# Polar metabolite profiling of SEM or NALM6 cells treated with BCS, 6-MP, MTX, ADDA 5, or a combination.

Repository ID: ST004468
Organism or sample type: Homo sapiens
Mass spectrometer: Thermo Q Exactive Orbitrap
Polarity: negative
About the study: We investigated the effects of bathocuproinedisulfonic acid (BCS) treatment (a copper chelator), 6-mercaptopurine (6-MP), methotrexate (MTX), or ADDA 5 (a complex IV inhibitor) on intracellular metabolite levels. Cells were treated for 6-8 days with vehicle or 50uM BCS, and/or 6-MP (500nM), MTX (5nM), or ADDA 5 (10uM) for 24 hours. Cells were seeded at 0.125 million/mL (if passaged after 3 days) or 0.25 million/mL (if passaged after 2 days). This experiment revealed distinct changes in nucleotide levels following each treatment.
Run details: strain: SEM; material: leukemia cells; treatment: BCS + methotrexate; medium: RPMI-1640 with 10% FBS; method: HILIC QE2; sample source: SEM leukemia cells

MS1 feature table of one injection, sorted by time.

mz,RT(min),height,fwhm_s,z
211.098,2.15,3.0e5,13,-
344.027,2.15,2.1e5,10,-
167.109,2.15,1.8e5,10,-
856.612,2.15,1.8e5,15,-
335.088,2.15,1.4e5,10,-
110.026,2.15,1.4e5,19,-
229.959,2.17,3.3e5,16,-
272.050,2.17,2.0e6,13,1
123.016,2.17,1.3e6,18,-
334.032,2.17,4.8e5,11,-
167.039,2.17,2.6e5,15,-
137.008,2.17,2.1e5,15,-
225.150,2.17,2.0e5,10,-
318.056,2.17,1.9e5,18,-
307.112,2.17,1.8e5,7,-
299.115,2.17,1.6e5,12,-
134.896,2.17,1.4e5,18,-
448.307,2.19,4.3e5,12,1
304.022,2.19,2.0e5,9,-
254.052,2.20,2.2e6,9,1
151.011,2.20,1.6e6,13,1
284.050,2.20,1.4e6,10,1
378.023,2.20,1.4e6,11,-
150.003,2.20,1.2e6,19,-
770.058,2.20,1.0e6,19,1
152.019,2.20,6.6e5,10,-
413.064,2.20,4.0e5,9,1
288.045,2.20,3.3e5,27,-
185.119,2.20,2.9e5,16,-
136.024,2.20,2.8e5,12,-
170.987,2.20,2.4e5,9,-
185.113,2.20,1.7e5,20,-
214.019,2.20,1.6e5,7,-
253.044,2.20,1.5e5,9,-
693.111,2.22,3.8e5,9,1
254.023,2.22,3.7e5,9,-
197.997,2.22,7.2e5,10,-
165.032,2.22,5.9e5,10,-
393.981,2.22,5.3e5,9,1
182.039,2.22,4.7e5,10,-
366.063,2.22,3.7e5,9,1
154.007,2.22,2.6e5,7,-
199.995,2.22,2.1e5,9,-
255.984,2.22,2.0e5,9,-
267.047,2.22,1.6e5,10,-
534.082,2.22,1.5e5,17,1
322.073,2.24,2.6e5,10,-
409.047,2.24,1.3e5,10,-
457.054,2.25,1.2e6,9,1
184.036,2.25,1.6e5,6,-
826.563,2.25,1.4e5,9,-
438.991,2.27,2.4e5,10,-
279.045,2.27,2.3e5,15,-
135.946,2.27,1.7e6,104,-
129.094,2.27,1.2e6,13,-
240.078,2.27,2.7e5,8,-
196.008,2.27,2.0e5,9,-
304.040,2.27,1.6e5,7,-
366.023,2.27,1.5e5,10,-
93.034,2.27,1.4e5,25,-
184.018,2.27,1.3e5,6,-
323.035,2.29,4.2e5,8,1
359.172,2.29,1.8e5,9,-
361.152,2.29,1.6e5,18,1
295.898,2.30,5.6e5,10,1
312.055,2.30,4.9e5,10,-
231.975,2.30,3.6e5,6,-
268.065,2.30,3.6e5,12,1
745.560,2.30,1.5e5,16,-
126.906,2.30,1.5e5,7,-
149.073,2.32,2.6e5,9,-
285.995,2.32,2.4e5,15,-
255.114,2.32,2.1e5,8,-
314.060,2.32,1.9e5,9,-
359.065,2.32,1.7e5,5,-
156.014,2.32,1.6e5,19,-
145.088,2.32,1.6e5,6,-
398.230,2.32,1.4e5,9,-
646.988,2.34,6.3e5,5,1
570.041,2.34,2.3e5,4,-
171.104,2.34,1.0e6,13,-
547.078,2.34,4.8e5,3,1
241.085,2.34,3.8e5,4,-
446.971,2.34,3.7e5,3,-
232.073,2.34,3.3e5,6,-
217.043,2.34,2.6e5,6,-
691.069,2.34,1.5e5,6,-
458.067,2.36,1.3e6,6,1
246.089,2.36,6.1e5,6,1
503.982,2.36,5.5e5,3,-
318.986,2.36,2.0e5,7,-
561.971,2.36,2.0e5,9,1
301.131,2.36,1.4e5,8,-
177.032,2.37,1.7e6,21,-
204.078,2.37,9.6e5,7,-
527.034,2.37,9.5e5,6,1
255.060,2.37,9.4e5,6,1
267.062,2.37,7.7e5,3,-
276.011,2.37,7.2e5,6,2
164.060,2.37,7.1e5,7,-
